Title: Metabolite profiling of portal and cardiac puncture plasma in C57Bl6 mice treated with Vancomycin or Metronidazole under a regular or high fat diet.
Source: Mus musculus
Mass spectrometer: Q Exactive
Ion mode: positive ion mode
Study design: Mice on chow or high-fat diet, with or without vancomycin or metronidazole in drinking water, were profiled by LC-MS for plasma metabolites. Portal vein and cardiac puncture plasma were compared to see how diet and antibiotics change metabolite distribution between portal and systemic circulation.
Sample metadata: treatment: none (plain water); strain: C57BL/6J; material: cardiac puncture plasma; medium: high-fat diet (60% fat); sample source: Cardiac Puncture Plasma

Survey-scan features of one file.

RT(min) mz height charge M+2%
6.00 529.703 2.0e5 - -
6.01 218.047 1.1e6 1 6
6.01 509.157 1.1e6 1 5
6.01 131.162 1.6e6 - -
6.01 198.184 4.9e5 - -
6.01 101.070 4.5e5 - -
6.02 630.165 4.4e5 1 -
6.02 282.047 3.3e5 1 -
6.04 186.221 5.6e5 1 -
6.04 469.807 4.8e5 - -
6.04 463.813 4.7e5 1 -
6.04 195.148 4.1e5 - -
6.04 295.285 4.1e5 - -
6.04 182.189 3.8e5 - -
6.04 342.137 3.7e5 - -
6.04 355.121 3.0e5 - -
6.04 364.118 2.9e5 - -
6.04 224.111 2.7e5 - -
6.04 180.086 1.8e5 - -
6.05 353.220 1.9e6 1 4
6.05 81.017 1.8e6 - -
6.05 465.811 1.4e6 1 100
6.05 171.148 4.8e5 - -
6.05 434.154 3.3e5 1 -
6.05 202.215 6.9e5 1 -
6.05 96.769 4.7e5 - -
6.05 103.053 2.3e5 - -
6.05 139.122 2.2e5 - -
6.05 410.092 1.8e5 - -
6.05 773.154 1.1e6 1 26
6.05 425.037 5.4e5 1 -
6.05 391.072 4.3e5 - -
6.05 139.020 4.2e5 - -
6.05 100.075 2.5e5 - -
6.05 306.240 2.2e5 - -
6.06 409.063 1.4e6 1 11
6.06 510.355 1.9e5 - -
6.06 544.712 1.8e5 3 -
6.07 302.213 1.6e6 1 7
6.07 637.463 3.1e5 2 -
